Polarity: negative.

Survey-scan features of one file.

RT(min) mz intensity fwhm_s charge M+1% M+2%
2.05 685.173 1.0e2 5 1 36 -
2.11 137.008 5.8e1 38 - - -
2.23 303.069 1.3e2 4 - - -
2.24 358.024 1.4e2 15 1 13 -
2.26 580.139 4.1e2 4 - - -
2.26 363.030 7.2e1 5 - - -
2.28 362.025 1.5e2 5 - - -
2.28 689.065 1.3e2 4 - - -
2.29 643.106 4.9e1 3 - - -
2.30 373.040 6.3e2 4 - - -
2.30 374.037 5.1e2 4 1 16 -
2.30 470.956 7.1e1 3 - - -
2.31 909.160 7.1e1 2 1 37 -
2.31 325.106 6.8e1 3 - - -
2.32 536.105 4.6e2 3 1 27 13
2.32 147.064 1.3e2 3 - - -
2.38 418.083 1.1e2 4 - - -
2.39 464.069 2.5e2 2 1 19 -
2.40 481.054 1.9e2 2 - - -
2.41 224.052 3.4e2 3 1 11 -
2.41 163.038 8.2e1 3 - - -
2.43 208.057 1.8e2 3 - - -
2.43 179.038 6.7e1 4 - - -
2.44 341.090 1.3e2 4 - - -
2.46 303.067 3.7e2 3 1 15 -
2.46 401.984 1.0e2 2 - - -
2.48 358.025 7.6e1 14 - - -
2.51 309.116 7.1e1 3 - - -
2.55 374.051 5.3e1 3 - - -
2.56 164.068 8.3e1 4 - - -
2.58 479.038 1.6e2 3 - - -
2.59 406.013 2.5e3 2 - - -
2.59 408.024 6.2e2 3 1 16 9
2.59 407.030 5.6e2 4 - - -
2.59 422.021 4.1e2 4 1 14 -
2.59 463.043 1.2e2 4 - - -
2.59 504.941 8.3e1 2 - - -
2.61 431.110 7.3e1 3 - - -
2.66 382.092 1.2e2 3 - - -
2.66 167.034 5.2e1 2 - - -
2.66 315.068 1.6e2 3 1 25 -
2.68 374.053 6.5e2 3 1 18 -
2.68 322.089 1.2e2 3 - - -
2.71 461.123 1.2e2 2 - - -
2.71 421.129 8.5e1 3 - - -
2.71 137.006 5.4e1 3 - - -
2.72 218.102 6.5e1 3 - - -
2.73 727.186 7.2e1 4 - - -
2.77 138.054 1.5e2 3 - - -
2.83 572.076 1.4e2 2 - - -
2.83 404.002 1.2e2 3 - - -
2.86 577.011 5.9e1 4 - - -
2.87 478.076 2.1e3 2 - - -
2.87 479.087 4.6e2 3 - - -
2.87 480.081 4.2e2 3 - - -
2.87 414.086 6.0e1 4 - - -
2.88 353.096 8.7e1 4 - - -
2.92 593.167 1.1e2 3 - - -
2.93 137.009 4.9e1 40 - - -
2.93 533.145 3.1e2 3 1 24 -
2.93 432.097 9.4e1 3 - - -
2.97 727.185 4.3e2 3 1 23 9
2.98 386.054 3.2e2 3 1 20 13
3.07 533.142 7.3e1 3 - - -
3.14 420.042 6.0e1 2 - - -
3.14 306.073 5.7e1 4 - - -
3.15 508.090 1.4e2 3 - - -
3.16 323.129 6.3e2 3 1 20 -
3.19 137.008 5.4e1 11 - - -
3.21 384.983 1.1e2 3 - - -
3.21 429.980 1.1e2 3 - - -
3.21 286.062 3.0e2 3 - - -
3.21 624.038 1.8e2 3 1 58 18
3.21 153.018 1.2e2 3 - - -
3.21 108.020 5.3e1 4 - - -
3.22 371.093 6.1e2 3 1 20 -
3.22 161.079 1.4e2 3 - - -
3.22 152.012 6.2e1 4 - - -
3.22 385.109 5.7e1 4 - - -
3.23 137.018 1.1e2 4 - - -
3.23 191.034 8.3e1 3 - - -
3.23 135.043 6.0e1 2 - - -
3.27 137.009 5.9e1 8 - - -
3.28 357.116 9.2e1 2 - - -
3.31 551.171 3.1e2 3 1 27 9
3.36 209.043 2.7e2 3 - - -
3.37 591.015 3.4e2 3 - - -
3.38 985.203 4.3e2 3 - - -
3.38 1038.115 2.3e2 2 - - -
3.38 642.978 6.7e1 2 - - -
3.39 493.084 3.6e3 2 - - -
3.39 494.093 3.3e3 3 - - -
3.39 428.100 4.9e2 3 1 20 14
3.39 572.058 3.3e2 2 - - -
3.39 371.094 2.7e2 5 1 20 -
3.39 496.103 2.2e2 2 - - -
3.39 1487.190 1.1e2 2 - - -
3.39 964.121 8.0e1 3 - - -
3.39 574.057 7.0e1 2 - - -
3.40 940.157 8.5e2 2 1 45 34
3.40 993.066 2.6e2 3 1 41 37
3.40 1441.142 9.8e1 2 - - -
3.40 962.142 9.3e1 3 - - -
3.40 290.983 8.3e1 4 - - -
3.40 477.031 5.5e1 3 - - -
3.40 862.189 5.5e1 2 - - -
3.41 448.041 2.9e3 2 - - -
3.41 447.683 7.9e2 2 - - -
3.41 815.150 5.9e2 3 1 39 21
3.41 895.104 4.5e2 3 1 43 26
3.41 388.070 3.6e2 3 1 19 -
3.41 450.046 3.6e2 4 - - -
3.41 447.547 3.6e2 2 - - -
3.41 479.040 2.7e2 4 - - -
3.41 527.004 2.6e2 3 - - -
3.41 917.085 1.4e2 3 1 47 89
3.41 259.011 8.8e1 4 - - -
3.41 1024.158 7.8e1 3 - - -
3.41 545.015 6.2e1 3 - - -
3.41 576.102 5.8e1 2 - - -
3.41 481.047 5.3e1 4 - - -
3.42 948.019 3.2e2 3 1 41 -
3.42 463.049 1.4e2 4 1 17 -
3.42 933.056 8.2e1 4 - - -
3.42 445.036 6.2e1 4 - - -
3.43 545.969 1.5e2 4 - - -
3.43 451.047 2.6e2 5 1 23 -
3.44 223.056 8.2e2 3 - - -
3.44 385.110 3.0e2 3 1 21 -
3.44 417.100 2.8e2 3 1 21 -
3.44 771.224 1.5e2 2 - - -
3.44 224.064 1.3e2 3 - - -
3.44 537.197 9.8e1 3 - - -
3.44 208.035 8.3e1 2 - - -
3.44 531.038 6.5e1 6 - - -
3.45 530.027 7.2e1 5 - - -
3.45 531.031 6.5e1 3 - - -
3.48 551.174 6.6e1 3 - - -
3.53 389.076 1.4e2 3 - - -
3.55 247.061 8.0e1 3 1 15 -
3.55 624.136 6.4e1 3 - - -
3.56 755.196 2.4e2 3 1 39 -
3.57 648.186 5.5e1 3 - - -
3.59 455.092 5.5e1 5 - - -
3.68 371.094 2.0e2 3 1 20 -
3.68 487.105 7.3e1 3 - - -
3.69 683.251 9.6e1 4 - - -
3.70 247.058 1.3e2 3 - - -
3.70 521.197 7.2e1 3 - - -
3.70 508.091 3.8e2 5 1 24 18
3.74 223.058 2.2e2 3 1 14 -
3.75 739.198 1.9e3 3 1 36 11
3.75 1133.299 1.4e2 3 1 51 28
3.75 1085.284 1.1e2 3 - - -
3.75 839.114 5.2e1 3 - - -
3.77 443.995 1.1e2 4 - - -
3.79 371.093 1.3e2 5 1 16 -
3.80 434.056 7.3e1 4 - - -
3.82 551.172 2.6e2 5 - - -
3.82 422.062 5.1e1 2 - - -
3.83 531.036 2.2e2 5 - - -
3.83 811.293 8.4e1 2 - - -
3.83 396.169 6.8e1 2 - - -
3.84 386.107 1.9e3 3 - - -
3.84 205.041 1.5e3 2 - - -
3.84 824.139 7.4e2 3 1 54 16
3.84 247.058 7.1e2 3 - - -
3.84 771.219 6.6e2 3 1 36 -
3.84 1211.262 5.1e2 3 1 49 -
3.84 871.149 4.3e2 4 1 34 39
3.84 387.119 3.8e2 4 1 20 -
3.84 190.022 3.7e2 4 - - -
3.84 206.054 3.0e2 4 - - -
3.84 164.045 2.5e2 3 1 13 -
3.84 224.065 2.2e2 4 - - -
3.84 325.090 2.2e2 4 - - -
3.84 795.190 1.2e2 3 - - -
3.84 607.159 1.2e2 3 1 36 -
3.84 1597.388 1.1e2 2 1 59 -
3.84 483.082 8.7e1 3 - - -
3.84 1158.348 8.0e1 2 - - -
3.84 875.156 7.6e1 3 1 48 -
3.84 870.151 7.5e1 4 - - -
3.84 400.097 5.8e1 3 - - -
3.84 191.032 5.6e1 3 - - -
3.84 485.037 5.1e1 3 - - -
3.84 526.039 5.1e1 5 - - -
3.85 223.053 1.3e3 2 - - -
3.85 265.069 2.3e2 4 1 18 -
3.85 769.214 2.3e2 3 1 44 -
3.85 295.082 1.2e2 3 - - -
3.85 248.066 1.0e2 4 - - -
3.85 427.102 9.1e1 3 - - -
3.85 179.068 7.1e1 3 - - -
3.85 813.210 6.6e1 3 - - -
3.85 822.137 6.2e1 4 - - -
3.85 207.054 6.0e1 3 - - -
3.85 1209.268 5.8e1 2 - - -
3.85 453.099 5.2e1 5 - - -
3.85 116.928 5.1e1 7 - - -
